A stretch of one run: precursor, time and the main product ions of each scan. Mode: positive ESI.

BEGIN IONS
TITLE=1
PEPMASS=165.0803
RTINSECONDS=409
77.039 26
78.042 3
95.049 35
96.052 4
105.035 100
106.038 14
END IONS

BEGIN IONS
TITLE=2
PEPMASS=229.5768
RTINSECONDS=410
77.038 5
95.049 12
105.034 69
106.038 4
160.991 11
163.076 4
179.001 39
197.011 63
215.021 100
216.025 6
END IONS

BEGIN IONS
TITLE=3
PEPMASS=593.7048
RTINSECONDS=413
89.061 70
121.066 40
124.083 19
133.087 100
144.079 41
165.093 21
166.093 29
177.115 67
188.106 18
247.209 55
291.237 33
407.209 45
451.236 38
495.264 31
END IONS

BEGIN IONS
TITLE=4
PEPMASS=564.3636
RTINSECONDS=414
89.063 54
121.068 47
133.091 100
144.083 20
147.085 20
177.119 47
247.214 53
291.242 24
407.218 34
451.249 36
495.273 29
561.417 48
561.510 67
562.513 31
END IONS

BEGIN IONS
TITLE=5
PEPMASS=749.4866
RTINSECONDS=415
89.063 8
121.069 4
133.091 17
144.083 4
165.097 3
166.096 4
177.119 9
247.215 11
291.243 9
407.218 3
746.469 9
746.977 7
747.480 5
749.478 100
END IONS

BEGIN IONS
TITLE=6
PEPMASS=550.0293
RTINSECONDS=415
89.063 79
121.069 77
133.091 100
147.085 23
165.096 29
166.097 23
177.119 49
247.214 71
291.244 31
337.116 26
337.217 27
407.220 46
451.247 43
495.277 33
END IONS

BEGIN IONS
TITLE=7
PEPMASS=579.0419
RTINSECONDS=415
89.064 57
121.068 47
124.085 27
133.091 100
144.082 39
166.098 25
177.118 55
247.214 49
291.244 24
337.218 28
366.153 23
407.220 37
451.248 43
495.273 24
END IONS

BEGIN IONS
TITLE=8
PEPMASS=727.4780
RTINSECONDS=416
89.064 8
121.070 4
133.092 14
144.083 4
166.098 3
177.120 7
247.216 9
291.245 7
407.222 3
451.250 3
724.459 9
724.963 8
725.471 5
727.470 100
END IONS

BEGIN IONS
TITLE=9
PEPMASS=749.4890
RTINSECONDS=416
89.064 6
121.070 3
133.092 14
144.084 5
166.098 4
177.120 7
247.216 8
291.244 6
407.222 3
451.250 3
746.473 9
746.982 9
747.490 4
749.484 100
END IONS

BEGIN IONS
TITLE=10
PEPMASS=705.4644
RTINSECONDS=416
89.064 7
121.070 3
133.092 12
144.084 3
166.098 3
177.120 6
247.216 8
291.245 6
365.152 10
451.251 3
702.446 11
702.948 8
703.450 4
705.455 100
END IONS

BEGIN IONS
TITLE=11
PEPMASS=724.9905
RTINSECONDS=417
89.064 56
121.070 27
133.091 100
144.083 27
147.087 16
165.098 17
166.097 28
177.120 63
188.111 19
247.216 67
291.245 52
407.223 21
451.250 23
495.276 17
END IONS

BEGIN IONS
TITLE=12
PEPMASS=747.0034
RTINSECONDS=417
89.064 59
121.070 20
124.086 16
133.092 100
144.083 29
147.086 16
166.098 26
177.120 49
188.110 14
221.147 15
247.216 59
291.244 56
407.221 19
451.250 21
END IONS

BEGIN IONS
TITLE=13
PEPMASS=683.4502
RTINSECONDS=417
89.064 7
121.070 4
133.092 11
144.084 3
166.099 3
177.120 6
247.217 7
291.246 5
407.224 3
451.252 3
680.434 12
680.938 9
681.440 5
683.444 100
END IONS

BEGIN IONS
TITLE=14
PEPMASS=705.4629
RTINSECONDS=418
89.064 6
121.071 3
133.092 10
144.084 3
166.099 3
177.120 6
247.217 8
291.246 5
365.154 7
407.224 3
702.449 10
702.951 8
703.457 4
705.458 100
END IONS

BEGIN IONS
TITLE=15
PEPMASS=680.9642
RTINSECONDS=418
89.064 50
121.071 28
133.092 100
144.085 29
165.098 19
166.099 23
177.120 46
247.217 64
291.245 43
337.121 42
365.154 100
366.158 20
407.223 18
451.253 24
END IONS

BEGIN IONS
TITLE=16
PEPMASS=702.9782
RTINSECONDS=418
89.064 50
121.070 27
133.092 100
144.084 27
147.087 17
165.099 15
166.098 27
177.121 51
188.113 15
247.218 58
291.245 49
365.153 35
407.223 21
451.252 24
END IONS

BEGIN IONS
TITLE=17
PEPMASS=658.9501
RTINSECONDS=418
89.065 60
121.071 33
133.092 100
144.084 31
147.088 21
165.099 21
166.098 23
177.120 48
188.112 17
247.218 69
291.245 49
407.223 26
451.252 31
495.282 18
END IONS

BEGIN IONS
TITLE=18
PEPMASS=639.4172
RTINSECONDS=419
89.064 7
121.070 4
133.092 9
144.084 3
166.098 2
177.120 4
247.217 6
291.245 4
407.222 3
451.252 3
636.404 15
636.906 10
637.406 5
639.413 100
END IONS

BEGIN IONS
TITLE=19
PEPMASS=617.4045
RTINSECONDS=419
89.064 5
121.070 4
133.092 9
144.084 3
166.097 2
177.120 4
247.217 6
291.245 3
407.223 3
451.249 3
614.390 16
614.891 10
615.393 6
617.399 100
END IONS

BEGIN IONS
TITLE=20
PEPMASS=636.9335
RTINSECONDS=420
89.064 62
121.070 43
133.092 100
144.083 34
147.086 18
165.098 23
166.098 27
177.120 58
221.150 18
247.216 77
291.245 45
407.224 28
451.251 28
495.277 21
END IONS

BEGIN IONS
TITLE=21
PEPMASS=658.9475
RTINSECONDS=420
89.064 60
121.070 37
133.092 100
144.084 36
147.086 24
165.098 21
166.098 36
177.120 55
221.148 19
247.217 78
291.245 51
407.221 27
451.253 34
495.279 19
END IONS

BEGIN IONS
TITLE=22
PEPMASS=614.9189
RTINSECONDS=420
89.064 57
121.070 39
133.092 100
144.084 28
147.087 22
165.097 21
166.098 26
177.120 38
221.148 16
247.216 75
291.245 44
407.224 28
451.250 23
495.280 22
END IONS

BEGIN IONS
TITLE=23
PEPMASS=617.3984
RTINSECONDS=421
89.064 5
121.069 3
133.091 8
177.119 4
247.214 6
291.243 4
319.237 4
407.220 3
451.250 3
540.029 4
614.387 15
614.887 10
615.387 6
617.395 100
END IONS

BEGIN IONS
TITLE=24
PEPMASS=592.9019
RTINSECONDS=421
89.064 60
102.072 17
121.069 45
133.091 100
144.083 34
165.097 27
166.096 19
177.119 45
221.146 17
247.215 87
291.244 45
407.221 30
451.249 27
495.275 18
END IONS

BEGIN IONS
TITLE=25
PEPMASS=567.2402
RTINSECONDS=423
89.063 3
121.069 1
133.090 4
149.066 1
177.119 3
233.086 3
247.215 3
291.243 1
347.122 21
348.125 3
445.200 13
446.202 4
451.248 1
567.241 100
END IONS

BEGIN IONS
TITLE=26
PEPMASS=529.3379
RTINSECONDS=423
89.064 8
121.069 6
133.091 7
147.085 3
177.117 3
233.087 4
247.214 6
291.243 3
407.218 4
451.244 3
526.327 18
526.832 12
527.331 8
529.337 100
END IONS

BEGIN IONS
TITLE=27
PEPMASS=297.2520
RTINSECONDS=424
79.057 5
81.073 15
93.072 8
95.089 26
107.088 5
109.104 18
121.104 8
135.121 6
141.133 6
169.128 11
169.164 28
183.143 100
184.147 10
251.246 14
END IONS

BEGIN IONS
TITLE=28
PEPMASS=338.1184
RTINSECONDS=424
105.037 40
149.066 25
163.081 16
215.032 19
335.202 18
338.118 100
END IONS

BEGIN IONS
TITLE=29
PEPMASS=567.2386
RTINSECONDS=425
89.063 10
121.070 4
133.090 14
177.118 5
241.222 4
247.213 5
347.121 26
348.123 5
407.217 3
445.196 15
446.203 4
563.890 4
565.349 7
567.238 100
END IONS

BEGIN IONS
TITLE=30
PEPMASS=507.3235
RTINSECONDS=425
85.104 6
89.063 13
105.036 11
121.069 15
133.090 17
149.065 100
150.068 14
247.213 9
433.206 10
435.205 7
451.241 9
504.313 30
504.814 25
505.320 18
END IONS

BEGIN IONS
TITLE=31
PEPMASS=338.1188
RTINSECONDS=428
105.038 30
338.120 100
END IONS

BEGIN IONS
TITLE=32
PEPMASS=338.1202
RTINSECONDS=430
105.037 36
163.081 22
171.017 20
207.063 21
233.078 21
251.085 25
259.094 23
277.103 33
318.216 20
338.121 100
END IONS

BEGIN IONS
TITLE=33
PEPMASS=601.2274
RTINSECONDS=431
89.064 1
133.090 1
149.066 1
163.082 1
233.087 19
234.089 2
261.119 1
365.149 2
381.108 23
382.111 4
409.142 1
479.186 7
480.190 2
601.227 100
END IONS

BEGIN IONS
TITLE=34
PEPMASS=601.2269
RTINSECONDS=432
89.063 1
133.091 2
163.081 1
233.086 18
234.090 2
261.119 1
365.150 2
381.108 20
382.112 4
421.141 1
479.185 14
480.190 3
599.383 1
601.226 100
END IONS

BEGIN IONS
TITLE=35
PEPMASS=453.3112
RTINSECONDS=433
89.064 12
105.037 4
124.086 4
133.092 8
144.081 4
233.079 5
241.224 8
251.066 8
277.104 6
450.302 46
450.806 31
451.271 5
451.305 17
453.311 100
END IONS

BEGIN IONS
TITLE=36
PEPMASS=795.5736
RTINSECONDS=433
89.063 1
133.090 1
792.626 1
793.557 2
795.574 100
END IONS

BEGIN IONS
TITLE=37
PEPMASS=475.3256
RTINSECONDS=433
89.064 6
133.091 9
177.120 5
277.104 3
333.197 3
433.212 3
449.182 5
450.300 4
472.313 30
472.819 22
473.320 14
473.363 62
473.819 4
475.323 100
END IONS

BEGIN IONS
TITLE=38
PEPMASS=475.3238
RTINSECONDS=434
89.063 11
133.091 9
154.094 3
177.116 4
289.171 3
411.134 4
433.207 4
449.177 5
450.302 4
472.314 38
472.814 27
473.361 89
473.817 3
475.323 100
END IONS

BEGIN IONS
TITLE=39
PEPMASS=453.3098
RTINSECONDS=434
89.062 6
133.088 8
149.064 5
177.116 6
205.056 3
233.075 4
251.089 6
277.101 3
428.287 5
450.230 3
450.301 39
450.802 25
451.305 10
453.309 100
END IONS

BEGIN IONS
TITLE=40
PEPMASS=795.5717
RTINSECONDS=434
89.063 1
133.090 1
792.492 1
792.622 1
793.555 1
795.572 100
END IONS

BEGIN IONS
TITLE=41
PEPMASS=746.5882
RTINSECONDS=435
85.104 11
89.062 44
113.135 7
117.095 9
133.090 100
177.117 51
183.217 8
221.145 12
265.173 8
315.300 14
547.351 7
729.558 27
730.561 9
746.589 59
END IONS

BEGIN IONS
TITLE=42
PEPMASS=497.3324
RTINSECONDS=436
89.062 6
133.089 9
177.114 4
251.084 3
340.230 3
415.191 9
433.201 7
451.213 3
472.307 3
494.325 19
494.576 4
494.823 22
495.327 9
497.331 100
END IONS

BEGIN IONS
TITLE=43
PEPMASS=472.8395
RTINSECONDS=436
89.061 88
133.089 87
144.081 55
149.062 22
154.090 27
177.116 100
223.064 21
251.061 27
253.074 37
261.116 25
334.200 22
415.194 24
450.296 28
470.296 34
END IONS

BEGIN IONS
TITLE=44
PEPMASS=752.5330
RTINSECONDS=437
751.530 100
752.533 39
END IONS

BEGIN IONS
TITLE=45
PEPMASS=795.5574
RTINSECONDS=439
133.088 1
795.558 100
END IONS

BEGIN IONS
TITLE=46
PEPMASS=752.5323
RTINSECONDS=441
751.530 100
752.534 39
END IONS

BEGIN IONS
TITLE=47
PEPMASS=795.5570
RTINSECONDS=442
89.061 1
133.088 1
792.609 1
795.557 100
END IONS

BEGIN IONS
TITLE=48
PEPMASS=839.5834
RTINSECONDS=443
89.061 1
133.088 1
836.635 1
839.585 100
END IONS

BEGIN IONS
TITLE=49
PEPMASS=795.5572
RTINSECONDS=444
133.088 1
795.558 100
END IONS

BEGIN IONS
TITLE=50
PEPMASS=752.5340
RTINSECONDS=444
751.531 100
752.535 39
END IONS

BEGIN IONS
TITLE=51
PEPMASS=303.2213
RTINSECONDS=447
71.015 36
89.025 100
90.029 6
99.009 5
145.088 14
149.054 3
END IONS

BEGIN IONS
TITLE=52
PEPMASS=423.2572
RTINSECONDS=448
134.986 12
152.997 45
162.981 35
180.992 100
181.996 4
199.003 15
237.056 4
END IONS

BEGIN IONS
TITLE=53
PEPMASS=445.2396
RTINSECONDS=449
179.070 6
259.038 5
315.102 7
333.112 4
389.176 8
443.341 100
445.240 18
END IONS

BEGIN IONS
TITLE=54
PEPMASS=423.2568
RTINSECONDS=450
134.986 12
152.997 49
162.981 36
180.992 100
181.996 4
199.003 16
237.056 4
END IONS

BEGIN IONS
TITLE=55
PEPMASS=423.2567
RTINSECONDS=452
89.061 4
134.986 12
152.997 50
162.981 37
180.992 100
181.995 5
199.003 16
237.055 4
END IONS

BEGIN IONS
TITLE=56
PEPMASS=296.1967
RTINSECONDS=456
139.054 13
161.068 31
163.029 29
181.040 22
183.080 22
189.045 13
205.094 33
207.056 62
225.068 13
233.071 47
251.083 62
274.182 14
277.098 31
296.196 100
END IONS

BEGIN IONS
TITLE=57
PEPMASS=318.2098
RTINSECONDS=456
105.034 36
106.039 15
149.062 78
150.065 54
161.066 15
163.029 14
183.083 12
205.092 11
207.056 29
227.102 11
233.071 24
251.083 47
277.097 33
318.211 100
END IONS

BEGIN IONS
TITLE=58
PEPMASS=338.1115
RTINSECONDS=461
105.035 15
145.017 13
207.056 57
215.026 26
233.072 24
251.083 41
277.097 26
321.128 18
338.110 100
END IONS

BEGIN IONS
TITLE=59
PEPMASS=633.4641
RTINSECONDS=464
261.111 3
262.118 2
337.109 3
409.127 2
410.135 3
411.137 1
508.212 2
549.314 1
591.381 1
630.247 12
630.428 1
631.249 5
631.438 4
633.463 100
END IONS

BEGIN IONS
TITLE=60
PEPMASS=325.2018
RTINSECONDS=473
85.102 4
179.005 5
184.207 10
186.224 100
187.226 8
197.016 5
215.022 4
325.202 14
END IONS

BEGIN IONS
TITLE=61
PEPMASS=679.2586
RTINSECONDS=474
337.107 49
338.111 9
365.139 100
366.144 23
677.489 70
END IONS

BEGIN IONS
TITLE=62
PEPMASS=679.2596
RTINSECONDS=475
337.108 51
338.111 9
365.139 100
366.142 21
677.488 66
END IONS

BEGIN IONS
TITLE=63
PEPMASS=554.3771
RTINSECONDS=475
117.092 1
133.088 2
255.166 2
337.115 1
447.295 1
551.371 5
551.865 3
552.372 2
552.870 1
554.378 100
END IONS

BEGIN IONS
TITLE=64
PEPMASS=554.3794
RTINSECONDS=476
149.065 2
313.199 2
337.108 3
505.349 2
551.377 4
551.866 3
552.374 3
554.380 100
END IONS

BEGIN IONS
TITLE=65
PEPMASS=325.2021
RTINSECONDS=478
105.037 15
179.004 17
186.223 44
197.012 12
215.021 28
227.106 12
251.080 16
325.200 100
END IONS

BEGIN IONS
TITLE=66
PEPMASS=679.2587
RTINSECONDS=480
337.108 54
338.110 10
365.139 100
366.143 24
677.489 52
END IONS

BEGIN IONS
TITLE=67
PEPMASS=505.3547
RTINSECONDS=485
101.059 4
337.166 2
501.377 3
502.384 47
503.342 6
503.387 16
505.357 100
END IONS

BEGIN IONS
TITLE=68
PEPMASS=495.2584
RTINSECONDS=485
133.087 13
145.088 5
283.179 7
307.112 5
365.195 14
367.140 5
385.150 31
386.159 7
393.194 4
441.213 100
442.217 18
492.552 4
493.336 12
495.259 22
END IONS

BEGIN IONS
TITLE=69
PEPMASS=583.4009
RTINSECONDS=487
89.061 2
117.091 3
133.087 3
163.073 1
175.135 2
267.155 3
365.140 2
389.250 2
483.367 1
580.386 2
580.881 1
581.289 2
581.416 1
583.398 100
END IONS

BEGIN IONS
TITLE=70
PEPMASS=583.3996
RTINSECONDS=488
117.094 2
163.078 1
175.135 1
267.158 2
337.108 2
365.142 2
389.251 2
447.292 1
505.337 1
580.388 3
580.897 2
581.301 2
581.394 2
583.399 100
END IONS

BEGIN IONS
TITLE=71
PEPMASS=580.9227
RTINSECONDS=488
99.081 28
117.092 100
157.119 28
163.079 35
175.134 82
232.133 28
233.175 25
267.157 42
313.198 31
337.107 79
389.259 32
447.290 33
563.377 25
577.383 26
END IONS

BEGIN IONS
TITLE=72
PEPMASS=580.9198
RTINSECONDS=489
117.092 100
157.109 32
175.134 88
233.176 33
265.141 50
267.159 65
273.166 31
313.195 34
331.216 32
337.101 60
389.253 52
447.295 69
505.340 34
579.398 28
END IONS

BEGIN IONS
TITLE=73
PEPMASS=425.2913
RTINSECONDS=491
105.032 3
152.997 10
162.980 12
180.991 12
197.016 3
198.995 3
265.249 3
425.291 100
END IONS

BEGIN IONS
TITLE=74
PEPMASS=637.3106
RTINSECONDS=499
147.118 7
239.048 5
325.202 3
337.026 30
338.029 3
393.089 39
394.091 7
469.119 5
525.184 31
526.187 10
581.248 100
582.250 34
583.255 5
637.310 36
END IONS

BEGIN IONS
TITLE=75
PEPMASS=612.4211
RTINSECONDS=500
117.092 3
175.134 2
180.994 2
269.140 2
283.262 1
315.096 2
331.215 2
337.106 2
608.888 2
609.347 5
609.906 3
610.345 1
610.425 1
612.419 100
END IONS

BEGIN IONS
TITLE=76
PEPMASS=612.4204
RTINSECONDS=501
117.090 2
175.135 2
180.993 2
283.264 2
315.097 2
337.108 2
608.888 2
609.348 4
609.401 4
609.854 1
609.905 2
610.341 2
610.401 2
612.419 100
END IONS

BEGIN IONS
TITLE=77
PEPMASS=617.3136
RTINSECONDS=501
179.070 15
259.036 16
269.137 21
315.100 28
389.173 12
393.971 11
477.993 16
540.011 56
558.018 20
561.246 13
613.922 21
614.431 11
615.437 10
617.311 100
END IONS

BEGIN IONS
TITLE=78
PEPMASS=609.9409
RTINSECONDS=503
117.091 20
175.134 24
180.991 10
255.155 9
313.202 10
337.108 9
389.251 12
401.294 9
411.139 14
417.241 9
445.323 12
447.296 10
563.374 11
608.374 100
END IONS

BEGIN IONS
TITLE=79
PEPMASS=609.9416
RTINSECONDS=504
115.076 14
117.092 26
175.132 22
233.179 13
323.089 15
331.214 12
367.111 17
389.250 13
445.310 22
447.297 13
489.344 16
505.336 12
533.376 11
608.375 100
END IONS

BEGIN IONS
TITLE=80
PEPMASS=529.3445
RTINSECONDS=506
169.051 13
177.056 38
179.071 30
195.066 15
205.051 10
207.063 15
223.062 56
224.062 10
241.070 11
242.077 7
251.055 100
269.064 17
325.129 6
393.202 7
END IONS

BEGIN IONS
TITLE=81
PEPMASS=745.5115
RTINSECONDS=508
133.087 2
184.073 6
337.107 5
731.527 4
742.475 2
742.523 2
743.412 2
743.518 4
745.510 100
END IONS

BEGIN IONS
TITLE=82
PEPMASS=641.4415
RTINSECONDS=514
117.092 2
175.133 3
233.175 1
297.279 1
325.200 9
326.203 2
337.107 6
338.109 2
447.299 2
505.334 1
638.389 1
638.430 2
639.416 1
641.440 100
END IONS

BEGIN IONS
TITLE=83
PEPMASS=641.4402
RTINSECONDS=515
117.090 2
175.134 2
233.172 1
313.204 1
325.200 8
326.204 1
337.107 5
338.107 1
389.250 2
447.294 2
505.337 1
621.421 1
638.415 1
641.440 100
END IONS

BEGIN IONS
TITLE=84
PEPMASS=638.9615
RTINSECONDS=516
117.092 34
157.106 28
175.134 61
233.175 19
325.201 100
326.206 31
337.106 57
338.108 25
389.251 25
447.296 29
505.335 28
563.384 18
621.428 24
637.397 18
END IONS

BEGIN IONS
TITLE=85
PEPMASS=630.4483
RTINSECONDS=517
99.081 21
115.076 25
117.092 100
157.123 24
175.133 56
233.177 26
313.198 31
331.209 20
371.242 23
389.254 57
447.297 62
505.338 42
563.378 29
621.421 43
END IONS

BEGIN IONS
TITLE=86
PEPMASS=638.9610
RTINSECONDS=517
117.091 75
157.103 29
175.133 48
186.126 31
313.198 26
325.200 100
337.104 72
389.250 25
447.294 30
505.336 29
563.385 23
621.420 26
635.425 28
637.381 23
END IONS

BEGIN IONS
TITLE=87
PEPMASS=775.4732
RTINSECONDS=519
85.103 1
133.085 2
141.163 2
184.071 3
337.110 5
773.538 3
775.474 100
END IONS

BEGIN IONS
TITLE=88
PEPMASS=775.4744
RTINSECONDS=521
85.101 2
133.088 2
184.073 2
213.053 2
337.108 4
415.240 1
773.545 4
775.475 100
END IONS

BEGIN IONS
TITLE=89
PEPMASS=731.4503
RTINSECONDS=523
85.102 2
125.002 4
184.076 7
213.053 3
275.088 3
337.107 7
421.232 3
729.512 6
731.448 100
END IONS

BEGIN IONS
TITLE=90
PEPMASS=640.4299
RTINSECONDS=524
115.076 6
325.200 31
326.205 4
337.107 24
338.106 4
590.385 2
604.365 3
637.390 7
637.893 5
638.413 3
640.433 100
END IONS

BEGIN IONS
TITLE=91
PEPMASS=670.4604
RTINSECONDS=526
117.090 3
175.133 3
233.174 2
325.199 2
337.104 1
365.139 4
505.347 1
563.383 1
667.397 1
667.452 3
667.512 6
668.466 1
668.520 3
670.462 100
END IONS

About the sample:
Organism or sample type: Homo sapiens
MS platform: maXis
Preparation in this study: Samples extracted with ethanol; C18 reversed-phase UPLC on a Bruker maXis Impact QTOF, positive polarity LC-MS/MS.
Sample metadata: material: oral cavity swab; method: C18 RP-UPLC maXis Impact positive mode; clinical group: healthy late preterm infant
